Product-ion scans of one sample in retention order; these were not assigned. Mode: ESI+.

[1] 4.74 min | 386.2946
strong (>30%): 386.2894
medium (5-30%): 109.1011
weak (<5%): 95.0868 104.0559 109.0637 135.1212 145.0537 147.0362 179.1105 207.0238 248.9555 259.0829 279.1080 317.9183 321.1351 327.2224 344.0787 358.1661

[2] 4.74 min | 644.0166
strong (>30%): 644.0106
medium (5-30%): 117.9998 149.1399 181.0204 233.9552 237.1284 283.2463 287.0056 315.1754 321.1381 382.2188 497.7032 499.1940 541.1201 553.4230 602.0126 640.9966 641.2979

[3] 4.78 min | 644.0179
strong (>30%): 644.0097
medium (5-30%): 151.1221 167.0639 230.2433 251.0848 281.1140 372.1709 391.1474 401.8981 409.0582 515.9925 518.0735 519.1965 526.0129 603.0492 623.7209 640.1086 641.0005

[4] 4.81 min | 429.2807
strong (>30%): 429.2782
medium (5-30%): 111.1186 170.0158 177.0170 199.1302 211.1401 218.9963 238.7319 281.2299 299.9670 307.9919 329.2639 351.2069 402.0385 412.9334 413.2942 418.7983 426.9712

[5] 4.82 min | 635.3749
strong (>30%): 459.3451 635.3832
medium (5-30%): 121.9575 170.1403 205.2170 233.7942 262.1072 385.3329 406.8569 453.0209 459.9946 460.3523 489.7951 510.2259 565.1624 573.0311 622.0252 633.3391

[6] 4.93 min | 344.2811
strong (>30%): 344.2832
medium (5-30%): 82.9481 85.0267 145.1065 163.0317 189.1114 201.0177 206.8749 263.2381 269.1243 285.2120 307.2591 309.1782 338.9965 342.2694
weak (<5%): 129.0770 164.0776 186.9240

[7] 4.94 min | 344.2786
strong (>30%): 85.0268 344.2814
medium (5-30%): 95.0112 116.0798 119.0682 163.0736 211.9823 283.1939 285.2028 293.1167 296.0655 322.6934 325.2580 342.2629
weak (<5%): 146.0310 232.0976 293.3452 333.6844

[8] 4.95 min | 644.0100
strong (>30%): 644.0094
medium (5-30%): 151.9801 167.0379 181.0819 281.9676 303.1030 376.2498 396.3052 413.3135 520.2037 552.9576 562.0495 570.0797 597.4246 618.9104 638.3510 641.0059 642.4204

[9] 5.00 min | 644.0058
strong (>30%): 644.0137
medium (5-30%): 119.0908 317.0701 417.2155 478.1586 641.0032 642.4110
weak (<5%): 103.9767 197.0293 442.1156 446.7609 493.7358 506.2086 539.9628 590.5934 600.9634 602.0142 641.7589

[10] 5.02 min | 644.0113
strong (>30%): 644.0089
medium (5-30%): 146.0032 230.9094 316.9281 339.0090 392.2195 481.0633 502.4205 588.8724 602.0188 626.8539 640.9993 642.4144
weak (<5%): 190.9979 260.0440 274.9768 438.8782 566.9777

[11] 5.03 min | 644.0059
strong (>30%): 644.0067
medium (5-30%): 206.1124 253.0541 259.8933 262.9532 289.1460 289.9557 319.1852 403.2567 437.2004 454.8967 487.2227 494.0585 502.7744 540.9750 559.6758 603.0350 642.4016

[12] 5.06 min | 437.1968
strong (>30%): 437.1934
medium (5-30%): 111.0436 131.0858 194.1100 200.0310 246.1056 266.0762 299.1814 299.2587 354.2184 388.1389 407.0082
weak (<5%): 177.0154 328.7100 338.0847 389.9708 394.2123 415.9655

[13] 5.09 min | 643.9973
strong (>30%): 150.0180 152.0431 153.0678 274.1017 291.9744 296.9581 307.0746 349.0613 380.2160 389.0802 453.0799 521.3038 601.9836 602.0192 622.0327 630.9912 641.0028 641.2309

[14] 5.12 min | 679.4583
strong (>30%): 679.4601
weak (<5%): 84.0811 209.0708 220.0456 236.9876 251.0259 309.0521 360.0935 361.9103 442.8521 449.3012 468.0610 511.9615 528.1951 568.9865 573.0269 623.5022 660.2794

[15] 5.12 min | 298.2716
strong (>30%): 280.2636
medium (5-30%): 79.0533 93.0684 111.1156 118.0442 119.0870 121.1020 162.1108 181.0884 193.0849 196.1362 210.1964 211.0866 231.0567 271.0801 279.2283 281.2701 289.1392

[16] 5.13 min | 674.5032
strong (>30%): 101.0984 674.5099
medium (5-30%): 100.9459 134.9377 163.9966 207.0621 224.0210 233.1783 251.1082 291.1244 310.9157 312.1573 332.8645 413.9717 429.1867 438.9647 518.8215 657.4580

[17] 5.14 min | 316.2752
strong (>30%): 149.0583
medium (5-30%): 81.0659 105.0352 137.1346 150.0636 169.1248 211.0603 246.2358 256.9712 279.1623 279.2187 280.2597 280.2968 298.2743
weak (<5%): 240.2464 254.2423 256.1404 280.2316

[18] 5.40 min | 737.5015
strong (>30%): 737.5062
weak (<5%): 133.1004 201.0784 237.1269 248.0808 333.9047 345.2006 351.7967 371.9058 415.5001 429.0576 447.2915 503.3867 537.5284 553.1053 690.9387 734.4595 734.5814

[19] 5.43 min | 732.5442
strong (>30%): 732.5527
medium (5-30%): 117.0904 160.1016 173.9769 175.1257 184.0713 197.0941 222.1070 280.0405 291.2144 359.1927 380.8379 397.8125 409.0424 484.9919 642.7563 689.0562 713.9398

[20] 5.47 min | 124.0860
strong (>30%): 124.0866
weak (<5%): 120.9817

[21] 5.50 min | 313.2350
strong (>30%): 149.0581 313.2330
medium (5-30%): 83.0507 86.0570 110.9729 124.0533 243.8293 266.1373 302.1999 311.1644
weak (<5%): 77.0044 123.0399 169.0350 197.9843 257.1335 271.1562 279.2342 293.2021

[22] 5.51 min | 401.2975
strong (>30%): 383.3268 401.2930
medium (5-30%): 126.0904 156.0903 199.1586 201.1669 225.1615 244.9331 283.9411 349.9600 366.3100 368.0099 381.9957 383.3023 384.3062 386.3224 391.0073 399.3056

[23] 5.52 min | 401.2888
strong (>30%): 401.2911
medium (5-30%): 97.1027 121.1020 173.0540 174.0259 193.0374 202.0085 221.0204 246.9179 247.9148 278.2845 279.0421 356.9964 367.2748 369.0089 383.3220 384.3079 398.0427

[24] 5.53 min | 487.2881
strong (>30%): 487.2844
medium (5-30%): 77.0101 87.0528 89.0626 99.9872 136.9402 156.0053 177.1121 246.9063 303.1105 326.0788 344.1050 411.1158 418.2076 450.2602 453.1844 484.7758 485.4036

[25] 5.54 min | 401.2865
strong (>30%): 401.2869
medium (5-30%): 83.0830 183.0655 188.0252 275.1723 384.3043 385.3155 399.3046
weak (<5%): 93.0709 123.0403 129.1011 149.0920 191.9554 279.2926 286.0297 359.0268 387.9997 399.1807

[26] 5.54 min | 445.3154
strong (>30%): 445.3121
medium (5-30%): 85.0288 95.0835 132.0067 171.0949 185.0723 213.1671 231.2157 245.0663 256.9490 269.1346 285.2460 307.9370 381.8687 391.1996 391.6867 426.3292 427.1826

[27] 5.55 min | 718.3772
strong (>30%): 388.0977 718.3879
medium (5-30%): 86.0573 100.1022 146.0798 152.0638 184.0713 186.0762 188.0907 226.0454 286.0803 292.2815 317.0262 317.0669 389.1052 394.1057 640.4308 686.8721

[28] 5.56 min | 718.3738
strong (>30%): 103.0401 146.0785 370.0887 388.1010 718.3789
medium (5-30%): 147.0874 162.0502 226.0449 286.0790 304.0531 317.0726 318.0677 327.0417 334.0667 352.0764 389.1005 463.1702 668.2132

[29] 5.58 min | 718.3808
strong (>30%): 718.3854
medium (5-30%): 103.0362 152.0716 173.0149 198.0821 226.0435 236.0464 239.0444 268.0507 278.0827 352.0707 370.0869 387.9814 388.0963 389.1027 584.2961 597.3442 622.0482

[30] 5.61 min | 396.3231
strong (>30%): 306.2780
medium (5-30%): 81.0241 85.0246 139.0959 196.1700 212.1067 239.1441 305.2806 306.6928 307.2574 307.2837 323.2461 335.6610 371.0197 379.3111 380.3189 394.0605 394.3050

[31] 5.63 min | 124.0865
strong (>30%): 124.0866
medium (5-30%): 123.0924 124.0611
weak (<5%): 124.0088 124.0244

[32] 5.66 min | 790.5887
strong (>30%): 115.0777 151.0118 157.1211 162.0536 168.0393 173.0061 184.0745 187.1098 233.1783 247.1553 265.1869 291.2186 361.6555 491.7316 515.1794 523.4750 524.2622 790.5881

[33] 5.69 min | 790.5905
strong (>30%): 145.0534 168.0342 182.8839 184.0763 323.2170 790.5925
medium (5-30%): 117.0825 126.0555 170.0869 250.9570 349.2491 512.9608 573.9734 687.3558 744.3497 773.5245 787.3066 788.3868

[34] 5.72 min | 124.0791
strong (>30%): 82.0637 112.0409

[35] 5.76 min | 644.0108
strong (>30%): 644.0111
medium (5-30%): 99.0481 133.0823 222.1505 225.0132 238.0759 239.2326 286.0715 302.9277 346.1301 531.1953 546.2388 568.1434 580.7711 587.1002 602.0240 621.8677 641.2418

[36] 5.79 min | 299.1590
strong (>30%): 254.2891 282.2789
medium (5-30%): 79.0526 84.9614 97.0660 111.1175 188.9966 198.0428 221.0152 248.9906 252.2653 255.3022 256.9771 263.1565 270.2825 272.9770 284.2936 299.1616

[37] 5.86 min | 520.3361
strong (>30%): 184.0730 520.3380
medium (5-30%): 104.1086 124.9933 185.0733
weak (<5%): 86.0954 103.8822 105.1087 144.1062 253.1254 371.2430 383.3568 405.1604 450.4104 472.9204 480.4919 498.8388 502.3229

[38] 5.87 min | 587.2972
strong (>30%): 299.1368
medium (5-30%): 150.0529 164.0710 174.0740 180.0987 301.1506 307.9627 311.2640 313.2567 317.0031 343.1585 344.1729 346.9666 347.9629 427.7251 480.8436 487.1929 547.3985

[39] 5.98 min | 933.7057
strong (>30%): 337.2031 355.2152 635.4597 636.4572
medium (5-30%): 261.1034 319.1980 338.2081 343.2232 356.2226 373.2313 637.4597 639.4499
weak (<5%): 243.0934 265.1040 339.2108 374.2338 631.4270 636.3627

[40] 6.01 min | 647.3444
strong (>30%): 317.0637 644.0167
medium (5-30%): 98.9826 145.0481 173.0245 207.0085 243.0256 281.0403 299.0544 313.2666 318.0420 318.0641 337.1186 405.1962 591.3412 629.3273 630.3359 645.0117

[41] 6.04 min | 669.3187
strong (>30%): 669.3217
medium (5-30%): 176.9928 183.0091 228.9787 246.9947 283.0319 319.1415 339.0438 353.2639 484.9801 498.2798 515.3109 524.5361 577.2881
weak (<5%): 149.0195 335.1203 361.1962 526.4808

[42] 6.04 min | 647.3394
strong (>30%): 317.0633 644.0100
medium (5-30%): 98.9832 109.0283 155.0109 171.0027 173.0182 207.0036 242.1088 243.0294 281.0395 317.0182 337.1045 454.5074 629.3532 643.9699 645.0054 645.0347

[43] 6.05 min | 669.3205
strong (>30%): 669.3178
medium (5-30%): 152.0729 188.0768 203.1298 257.0315 271.2312 339.0456 353.2612 429.2880 469.2178 515.3061 515.3445 569.2067 595.2774 597.0706 629.2840 666.2857 667.0590

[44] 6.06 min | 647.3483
strong (>30%): 98.9820 155.0097 207.0069 317.0624 644.0124
medium (5-30%): 103.0612 109.0254 127.0394 173.0206 183.0085 243.0359 281.0456 313.2708 318.0721 337.1009 441.2448 498.2459 629.3295

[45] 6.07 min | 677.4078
strong (>30%): 677.4155
medium (5-30%): 87.0433 140.0692 147.0439 181.1099 184.0704 193.0862 252.1044 271.2398 272.9884 335.2298 515.8102 537.5136 573.3634 612.0051 616.9365 631.4115 675.5321

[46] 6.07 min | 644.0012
strong (>30%): 98.9852 317.0627
medium (5-30%): 109.0277 116.9940 128.0697 147.1171 171.0033 173.0186 175.0297 183.0042 207.0025 216.9041 243.0299 281.0390 313.2706 318.1023 629.3195 642.3926

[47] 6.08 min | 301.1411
strong (>30%): 270.2805 301.1429
medium (5-30%): 104.0691 109.0989 115.0773 137.1243 159.1692 209.0136 251.9530 282.2857 283.0713 284.2847 299.1483 299.1780
weak (<5%): 153.0916 180.1749 232.9169 282.1816

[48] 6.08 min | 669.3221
strong (>30%): 669.3215
medium (5-30%): 154.8848 204.2056 246.9917 249.0264 265.0085 313.2734 323.0174 339.0458 449.0494 459.2559 505.0644 515.3193 516.3351 518.3219 532.4166 640.9894 665.4245

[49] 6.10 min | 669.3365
strong (>30%): 223.0545 251.1302 265.0058 268.0950 275.0667 329.1619 332.9695 336.1482 339.0471 375.1993 403.6613 480.2984 515.3085 577.2759 626.2231 666.2194
medium (5-30%): 99.0431 246.9944

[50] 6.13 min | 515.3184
strong (>30%): 459.2495 515.3193
medium (5-30%): 86.0945 104.1072 313.2718
weak (<5%): 124.9914 146.9775 149.0135 154.9832 177.0049 294.1549 341.0790 416.2254 419.2543 459.1885 459.4001 460.2532 513.8135

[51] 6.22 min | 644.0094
strong (>30%): 317.0652 644.0108
medium (5-30%): 81.0329 98.9849 122.0504 155.0104 171.0063 173.0232 198.9718 207.0054 220.0355 272.0345 281.0406 318.0743 355.0345 386.3223 622.1549 641.3201

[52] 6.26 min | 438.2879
strong (>30%): 266.2818 267.2860
medium (5-30%): 81.0688 84.0456 85.0258 112.9861 116.0654 124.0502 173.0815 202.1980 246.1859 264.2698 284.2943 363.6880 376.8832 420.2807 422.2875 436.3076

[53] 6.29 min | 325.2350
strong (>30%): 325.2381
medium (5-30%): 77.0048 81.0696 93.9874 116.0053 121.0610 209.1922 210.1355 211.1349 214.0120 229.1600 265.0983 287.1999 291.1592 303.1424 304.0412 306.1455 323.1464

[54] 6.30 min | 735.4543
strong (>30%): 735.4608
medium (5-30%): 100.0813 169.0250 184.0699 253.1791 284.0367 344.8784 384.9078 425.1807 439.3029 449.0138 456.0161 485.8187 565.2059 591.5336 592.2800 693.0525 732.5543

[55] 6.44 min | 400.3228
strong (>30%): 85.0289 310.3077
medium (5-30%): 187.0656 198.2083 218.1264 239.2397 253.0123 273.0379 283.2739 292.9485 296.2975 301.1777 311.3087 312.3168 315.2203 341.2536 342.2782 398.3242

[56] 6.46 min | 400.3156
strong (>30%): 85.0276 310.3111
medium (5-30%): 95.0810 133.0996 144.1028 182.0139 239.2266 293.1511 297.1643 312.3028 326.9675 341.2703 346.9985 349.0197 366.2408 368.0052 398.2293 398.3230

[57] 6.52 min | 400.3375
strong (>30%): 400.3416
medium (5-30%): 85.0275 310.3157 341.2694
weak (<5%): 92.9439 116.9537 151.0440 184.0772 191.0410 200.1192 296.2961 311.3113 329.1562 356.2804 358.9755 376.9874 377.7327 398.2426

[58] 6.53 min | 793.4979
strong (>30%): 793.4931
medium (5-30%): 307.2321 434.7498 789.5334 789.6038 790.5437 790.5903
weak (<5%): 172.0475 315.1197 337.0382 368.1360 441.2579 498.2750 517.9086 649.1805 695.2242 703.9175 737.0351

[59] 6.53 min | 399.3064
strong (>30%): 85.0289 399.3110
medium (5-30%): 133.9719 155.1963 187.9365 201.8579 220.0170 222.1945 239.2234 284.3021 310.2698 310.3114 311.3159 311.9529 337.0985 341.1541 341.2701 362.2700

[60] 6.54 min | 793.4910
strong (>30%): 793.4907
medium (5-30%): 87.0436 161.0614 184.0800 204.0814 307.1311 321.1677 388.2510 417.2932 439.1882 490.2565 546.3618 748.4979 789.5088 790.4397 790.5635 791.4774 791.5577

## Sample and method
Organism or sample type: Homo sapiens
Acquired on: impact
Time: day 0
Material: feces
Extract: ethanol-water (9:1)
Method: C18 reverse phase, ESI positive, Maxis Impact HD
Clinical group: healthy
Title: Malawi Legume Study
